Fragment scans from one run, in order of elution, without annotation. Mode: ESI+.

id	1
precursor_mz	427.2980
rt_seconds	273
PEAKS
100.1196 / 14
125.0742 / 16
162.9406 / 14
166.1254 / 25
194.0505 / 18
209.1569 / 17
209.1662 / 14
210.1484 / 64
210.1554 / 100
215.0585 / 20
227.1770 / 23
228.1624 / 29
232.1566 / 21
244.2008 / 17
265.2229 / 18
265.2338 / 20
266.2126 / 72
274.0764 / 23
283.2365 / 27
293.1526 / 17
300.2672 / 43
327.2045 / 14
352.1356 / 15
364.1761 / 25
392.2917 / 24
393.2777 / 17
410.1448 / 16
419.2332 / 23

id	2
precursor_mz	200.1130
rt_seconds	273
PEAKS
80.0089 / 20
103.0555 / 22
117.0683 / 31
118.0736 / 22
127.0528 / 25
128.0598 / 34
129.0709 / 100
131.0837 / 35
142.0691 / 24
142.0787 / 25
143.0819 / 32
144.0905 / 24
144.1020 / 41
145.0950 / 23
154.0639 / 86
154.0735 / 24
155.0661 / 22
156.0793 / 23
157.1017 / 56
158.1022 / 27
159.1240 / 20
171.1063 / 26
183.0709 / 22
184.1110 / 55
184.1225 / 25
185.1163 / 99
185.1240 / 59
186.1091 / 31

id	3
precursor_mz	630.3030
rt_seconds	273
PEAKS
113.1160 / 49
121.0590 / 54
125.0740 / 75
241.1265 / 53
279.1173 / 68
343.1294 / 79
359.1308 / 54
370.0803 / 96
393.1768 / 65
395.6764 / 79
396.1191 / 63
397.1916 / 56
408.2492 / 74
410.1662 / 53
447.1654 / 61
453.0498 / 56
489.1664 / 49
497.2328 / 74
501.2124 / 61
505.1727 / 77
540.0214 / 67
557.2710 / 54
563.9181 / 65
566.1827 / 100
586.1702 / 70
591.2621 / 54
612.4512 / 49
613.3335 / 68

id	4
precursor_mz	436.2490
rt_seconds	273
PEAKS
79.0606 / 55
139.0325 / 55
170.0471 / 65
186.1216 / 84
192.1802 / 53
196.1649 / 92
228.1776 / 54
243.0562 / 65
243.1049 / 51
275.1369 / 64
294.1294 / 72
305.0706 / 100
305.1074 / 73
309.2018 / 53
319.1269 / 77
334.0926 / 51
337.2247 / 49
346.1473 / 51
349.2183 / 58
354.2784 / 93
365.2102 / 71
378.2158 / 51
391.1058 / 72
393.2050 / 81
395.0670 / 63
396.2450 / 53
418.3032 / 55
419.2622 / 50

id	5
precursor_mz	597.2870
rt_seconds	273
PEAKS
112.0829 / 40
141.0970 / 49
174.1460 / 39
185.1174 / 75
212.1512 / 39
217.1186 / 54
231.1669 / 100
258.1405 / 55
262.1147 / 49
269.1445 / 42
311.1096 / 37
357.1707 / 73
357.2665 / 47
385.3089 / 39
396.1347 / 40
418.2376 / 46
439.1138 / 44
449.9038 / 44
471.3491 / 48
473.1992 / 40
488.8044 / 40
551.3832 / 46
553.2720 / 40
555.2635 / 39
568.2255 / 44
579.2671 / 38
579.2923 / 40
580.3725 / 94

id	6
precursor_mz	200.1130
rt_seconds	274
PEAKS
55.9369 / 12
79.0618 / 18
105.0702 / 17
115.0632 / 16
117.0682 / 26
127.0558 / 13
128.0609 / 13
129.0549 / 14
129.0683 / 34
129.0739 / 54
131.0813 / 23
133.1108 / 11
139.9719 / 26
141.0764 / 16
142.0791 / 12
144.0917 / 55
154.0634 / 40
155.0774 / 24
156.0858 / 12
157.0753 / 21
157.1046 / 28
160.1269 / 15
170.0970 / 23
184.1118 / 38
185.1195 / 100
185.1317 / 16
186.1201 / 14
186.1368 / 14

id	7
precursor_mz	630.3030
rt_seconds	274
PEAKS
176.1309 / 42
181.1574 / 52
194.0863 / 73
272.0811 / 100
278.0899 / 67
285.1315 / 47
285.2001 / 89
294.1830 / 50
306.1550 / 62
330.1647 / 67
336.0778 / 58
344.2053 / 59
399.2567 / 70
413.0612 / 42
435.1433 / 55
463.7097 / 52
465.3449 / 42
487.0844 / 42
519.5381 / 41
532.2436 / 52
549.2195 / 56
557.3256 / 50
570.1996 / 94
570.2324 / 59
572.3046 / 45
584.2542 / 83
600.2435 / 55
612.2427 / 64

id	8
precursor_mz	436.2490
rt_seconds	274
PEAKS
96.0783 / 47
122.0808 / 54
126.1339 / 43
130.0938 / 51
159.0883 / 63
167.0874 / 46
192.1778 / 44
201.1577 / 73
210.0976 / 46
234.0900 / 43
249.1688 / 59
256.1669 / 54
257.1001 / 73
275.0591 / 71
304.1605 / 52
319.1269 / 61
319.1930 / 70
324.2269 / 51
338.0576 / 54
344.0533 / 58
355.1764 / 63
377.1886 / 86
382.0734 / 81
391.1803 / 100
418.2519 / 63
418.2672 / 49
419.2063 / 44
419.2485 / 53

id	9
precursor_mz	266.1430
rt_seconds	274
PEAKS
136.0784 / 3
140.0728 / 3
147.1024 / 2
162.1288 / 83
163.1328 / 8
190.1223 / 8
190.1361 / 2
202.1605 / 5
203.1693 / 2
206.1590 / 3
220.1704 / 100
221.1745 / 14
248.1655 / 14

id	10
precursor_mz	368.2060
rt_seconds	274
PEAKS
82.0672 / 41
85.0639 / 39
110.0984 / 54
112.1145 / 75
121.1030 / 40
139.0097 / 43
148.0828 / 41
149.0229 / 56
159.0890 / 65
163.1083 / 47
166.1577 / 39
174.0987 / 44
179.1121 / 39
197.0853 / 43
212.0825 / 53
221.1230 / 43
225.1139 / 40
251.1302 / 56
265.0672 / 46
269.0575 / 41
307.1867 / 52
309.1583 / 42
324.2392 / 45
325.1677 / 100
332.2747 / 70
350.1591 / 40
351.1830 / 46
351.2080 / 57

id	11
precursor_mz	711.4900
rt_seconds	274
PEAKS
182.1542 / 12
213.1272 / 13
228.1628 / 13
336.2352 / 16
354.2368 / 12
355.2408 / 16
357.3081 / 12
367.2455 / 11
380.1894 / 11
392.0775 / 10
397.2887 / 12
453.3379 / 18
453.3588 / 11
471.3684 / 22
481.7764 / 13
529.1031 / 11
563.3789 / 20
580.3976 / 16
580.4243 / 20
581.4040 / 12
633.8331 / 10
640.3539 / 15
650.7947 / 17
693.3314 / 10
693.4995 / 100
694.4695 / 14
694.5005 / 30
695.5209 / 15

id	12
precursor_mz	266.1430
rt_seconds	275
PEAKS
132.0836 / 2
136.0764 / 2
162.1273 / 73
163.1332 / 7
190.1224 / 9
202.1569 / 3
220.1702 / 100
221.1740 / 12
248.1658 / 14

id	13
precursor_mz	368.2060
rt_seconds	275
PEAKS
69.0346 / 32
99.0514 / 39
108.0529 / 30
112.1177 / 33
115.0813 / 53
121.0981 / 31
123.0614 / 27
130.0709 / 28
149.0300 / 71
172.1441 / 28
179.1158 / 30
187.1169 / 32
189.0612 / 31
216.0624 / 63
222.1329 / 31
224.1177 / 32
233.1252 / 33
234.1005 / 39
258.0508 / 100
286.1476 / 70
287.1829 / 28
293.1726 / 35
311.1543 / 34
311.1826 / 37
313.1294 / 30
332.2108 / 37
350.1168 / 33
351.1750 / 53

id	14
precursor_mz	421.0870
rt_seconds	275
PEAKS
112.1104 / 100
114.0949 / 82
126.0626 / 50
133.1075 / 49
136.0830 / 85
149.0228 / 46
149.1079 / 59
156.1388 / 46
189.1533 / 50
243.0771 / 51
247.0583 / 68
248.1787 / 55
254.1522 / 53
301.2014 / 58
305.1022 / 80
306.1035 / 88
306.1190 / 53
322.2040 / 54
329.1521 / 47
359.1867 / 60
363.0813 / 64
364.1830 / 57
368.2039 / 72
380.1704 / 73
386.1759 / 51
386.2318 / 46
404.2003 / 97
404.2703 / 62

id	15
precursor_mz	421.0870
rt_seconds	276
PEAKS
98.0978 / 48
115.0734 / 32
154.1258 / 40
166.0953 / 44
187.1202 / 32
205.0878 / 34
215.0496 / 80
215.0631 / 34
247.0633 / 56
249.1230 / 32
250.1138 / 32
271.1969 / 35
287.1018 / 41
305.0782 / 47
305.1042 / 100
322.2451 / 83
322.2626 / 39
328.1256 / 39
331.1194 / 32
339.1784 / 52
360.1977 / 43
361.1715 / 39
364.0804 / 34
364.2120 / 30
377.2804 / 34
381.1801 / 32
385.2583 / 32
403.2621 / 74

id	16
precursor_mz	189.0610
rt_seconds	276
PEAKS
103.0555 / 38
104.0615 / 30
105.0740 / 52
107.0484 / 75
115.0556 / 55
115.0611 / 33
116.0548 / 24
116.0609 / 30
117.0715 / 56
119.0846 / 48
120.0831 / 42
127.0552 / 21
128.0600 / 55
128.0686 / 100
131.0512 / 84
131.0599 / 41
132.0572 / 45
133.0648 / 46
133.0984 / 28
145.0698 / 41
146.0695 / 46
146.0788 / 59
152.0634 / 25
157.0670 / 23
160.0552 / 45
160.1182 / 21
174.0676 / 72
174.0760 / 52

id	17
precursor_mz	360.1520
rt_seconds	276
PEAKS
70.9636 / 26
131.0928 / 24
132.0803 / 43
139.0806 / 22
143.1057 / 22
146.0589 / 34
148.0141 / 37
149.0745 / 30
150.0324 / 26
165.1288 / 21
170.0893 / 24
193.1069 / 29
202.1532 / 31
213.1506 / 54
226.0936 / 24
243.1481 / 36
244.1318 / 36
261.1610 / 100
278.1850 / 25
279.0727 / 26
283.1508 / 24
284.1372 / 26
287.2129 / 21
289.1880 / 30
304.1824 / 22
325.1870 / 29
332.2010 / 21
340.9483 / 31

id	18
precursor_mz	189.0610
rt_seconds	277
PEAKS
91.0542 / 16
91.0600 / 19
103.0539 / 16
105.0713 / 20
107.0475 / 20
107.0559 / 20
115.0569 / 48
117.0699 / 25
119.0848 / 23
120.0836 / 17
127.0541 / 28
128.0647 / 100
131.0494 / 72
131.0872 / 20
132.0588 / 21
133.0682 / 21
143.0471 / 24
143.0862 / 16
145.0639 / 42
146.0722 / 15
146.0978 / 24
159.0763 / 15
160.0520 / 40
160.0655 / 17
161.0996 / 26
173.0675 / 17
174.0647 / 36
174.0735 / 62

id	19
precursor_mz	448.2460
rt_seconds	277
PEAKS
93.0342 / 37
93.0687 / 40
97.0705 / 41
115.0574 / 33
116.1211 / 33
120.0804 / 58
121.1121 / 40
123.0207 / 34
132.0882 / 41
150.0970 / 43
152.1124 / 37
207.1417 / 74
240.1277 / 36
305.0775 / 39
319.1729 / 41
334.0747 / 41
367.0020 / 37
377.2336 / 57
387.0660 / 55
389.1236 / 41
391.1720 / 61
403.2698 / 35
430.2000 / 41
430.2217 / 47
430.2360 / 47
431.2595 / 53
444.2021 / 44
448.2432 / 100

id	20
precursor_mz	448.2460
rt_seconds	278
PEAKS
227.1770 / 68
233.1627 / 56
328.2050 / 76
330.0995 / 58
330.1340 / 59
332.2501 / 62
350.2096 / 57
385.2380 / 100
389.2321 / 66
431.2630 / 65

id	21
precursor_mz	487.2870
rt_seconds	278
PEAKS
99.0470 / 35
99.0819 / 32
103.0455 / 61
121.0264 / 32
155.1060 / 40
177.1200 / 50
177.1471 / 39
219.1565 / 40
247.0961 / 39
260.1085 / 39
283.1578 / 32
286.1616 / 32
291.1187 / 42
310.0705 / 43
313.1552 / 33
315.0701 / 34
318.1607 / 40
341.2637 / 36
353.1814 / 35
390.6579 / 45
397.1494 / 40
443.2233 / 39
452.2845 / 72
470.2110 / 38
470.2355 / 48
470.2807 / 100
470.3148 / 32
487.2926 / 64

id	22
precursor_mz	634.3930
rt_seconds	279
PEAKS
89.0597 / 49
89.0656 / 22
133.0886 / 100
133.0986 / 28
171.1062 / 8
177.1079 / 18
177.1196 / 8
229.1657 / 21
286.1097 / 9
287.0902 / 19
292.2110 / 16
345.1852 / 8
349.1243 / 8
359.1655 / 15
400.9525 / 20
404.1451 / 9
417.0972 / 8
460.1945 / 8
538.2369 / 13
556.7897 / 10
575.1914 / 12
576.1873 / 16
576.2894 / 18
593.1616 / 25
593.1851 / 13
595.1364 / 9
616.1711 / 12
616.3162 / 9

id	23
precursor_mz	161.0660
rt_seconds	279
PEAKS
65.0440 / 26
77.0440 / 23
79.0532 / 26
79.0629 / 14
91.0527 / 14
103.0464 / 10
103.0547 / 15
104.0668 / 9
105.0695 / 100
107.0500 / 70
115.0482 / 16
115.0546 / 27
117.0689 / 36
117.0756 / 32
127.0540 / 24
128.0617 / 42
131.0501 / 83
132.0539 / 43
132.0650 / 25
132.0830 / 11
133.1031 / 22
134.0708 / 10
141.0650 / 10
145.0655 / 55
145.0865 / 14
146.0734 / 75
146.0830 / 20
147.0752 / 13

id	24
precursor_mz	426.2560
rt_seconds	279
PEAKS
101.0578 / 34
103.0584 / 35
114.0954 / 53
121.1059 / 32
124.0551 / 54
139.0771 / 69
141.0637 / 30
142.0621 / 35
147.0879 / 35
165.0344 / 63
171.1156 / 35
195.0647 / 29
210.1552 / 56
217.0860 / 33
226.1429 / 29
227.1714 / 30
227.1828 / 35
231.0987 / 40
259.0930 / 45
265.1625 / 43
274.1237 / 34
282.2017 / 31
296.1838 / 35
339.1870 / 32
351.2166 / 100
354.2220 / 31
409.1840 / 36
409.2497 / 36

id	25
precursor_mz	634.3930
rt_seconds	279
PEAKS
89.0585 / 78
117.0925 / 19
131.0744 / 20
133.0846 / 100
133.0935 / 28
175.0900 / 20
177.1096 / 15
178.1223 / 14
265.1210 / 14
279.1532 / 17
337.0530 / 12
339.2320 / 14
357.6649 / 12
359.0479 / 12
420.1422 / 13
451.2860 / 14
474.1598 / 14
474.2349 / 20
496.7203 / 46
503.1064 / 15
551.2086 / 16
556.3171 / 12
574.3547 / 17
593.1633 / 27
594.1824 / 15
616.3212 / 14
617.2253 / 21
622.5389 / 20

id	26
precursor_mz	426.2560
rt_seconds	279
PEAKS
98.0306 / 100
112.0769 / 46
112.1115 / 66
114.0929 / 49
123.0813 / 49
128.0718 / 58
135.0838 / 71
139.0772 / 68
141.0949 / 42
149.0256 / 60
151.0589 / 43
191.0852 / 40
195.1064 / 45
200.1448 / 73
217.1024 / 63
226.1408 / 61
264.1971 / 64
277.1429 / 53
283.1255 / 95
291.1448 / 48
296.1855 / 74
350.2405 / 52
368.2283 / 49
408.2738 / 54
409.1892 / 59
409.2280 / 65
409.2491 / 61
409.2798 / 44

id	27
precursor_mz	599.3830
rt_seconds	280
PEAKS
209.1640 / 13
210.1518 / 37
227.1960 / 16
228.1578 / 53
245.1841 / 14
257.1116 / 19
315.2552 / 31
324.1437 / 21
337.2166 / 61
339.2816 / 13
340.2630 / 43
341.2455 / 56
342.2520 / 27
355.2291 / 29
358.2738 / 32
389.0471 / 17
428.1034 / 14
450.3094 / 20
452.9607 / 16
454.3264 / 39
454.3459 / 28
468.2968 / 21
468.3120 / 56
495.3564 / 14
563.3896 / 26
581.2968 / 21
581.3903 / 100
582.3903 / 18

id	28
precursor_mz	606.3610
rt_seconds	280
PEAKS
115.0780 / 46
134.1237 / 47
232.1875 / 89
271.1498 / 63
302.1357 / 43
359.2064 / 48
362.1084 / 44
370.1441 / 80
384.1599 / 46
394.2273 / 58
395.1528 / 46
419.2941 / 41
443.0934 / 67
454.2829 / 49
460.6646 / 63
461.3344 / 42
464.1082 / 77
471.2550 / 46
507.1783 / 62
508.3136 / 44
517.2522 / 43
526.0067 / 44
528.2955 / 100
546.8025 / 57
575.2004 / 46
588.2241 / 57
589.2766 / 56
596.8126 / 46

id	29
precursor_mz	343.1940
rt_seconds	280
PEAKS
81.0741 / 80
109.0715 / 58
123.0429 / 84
123.0821 / 96
135.0830 / 51
137.0608 / 68
153.0673 / 63
156.1104 / 86
160.1225 / 60
172.1072 / 50
175.1268 / 49
178.1243 / 63
193.0374 / 85
207.1422 / 76
223.1054 / 58
227.1002 / 55
238.0861 / 69
241.1822 / 49
244.1663 / 50
245.0193 / 49
255.1504 / 53
261.1219 / 66
262.1123 / 60
281.1201 / 100
298.1673 / 53
300.9411 / 60
326.1532 / 93
326.1992 / 71

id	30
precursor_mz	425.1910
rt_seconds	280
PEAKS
97.0326 / 28
114.0902 / 24
122.1074 / 25
123.0466 / 24
135.0818 / 100
137.0959 / 25
139.0719 / 25
142.0859 / 34
170.0662 / 28
171.0771 / 24
172.1312 / 28
213.1019 / 24
220.1347 / 24
238.1503 / 25
240.0829 / 24
249.1389 / 25
255.0873 / 29
260.1719 / 47
265.1135 / 31
297.1486 / 26
304.1557 / 26
333.1233 / 31
344.1112 / 32
362.1912 / 26
363.1596 / 34
363.2858 / 26
367.1665 / 26
380.1566 / 34

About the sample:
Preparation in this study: Root exudates analyzed by UPLC coupled to Xevo G2-XS Q-TOF mass spectrometer in fast DDA mode.
Run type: pooled QC
Dataset: CoverCrop RootExudates LCMS/MS DDA
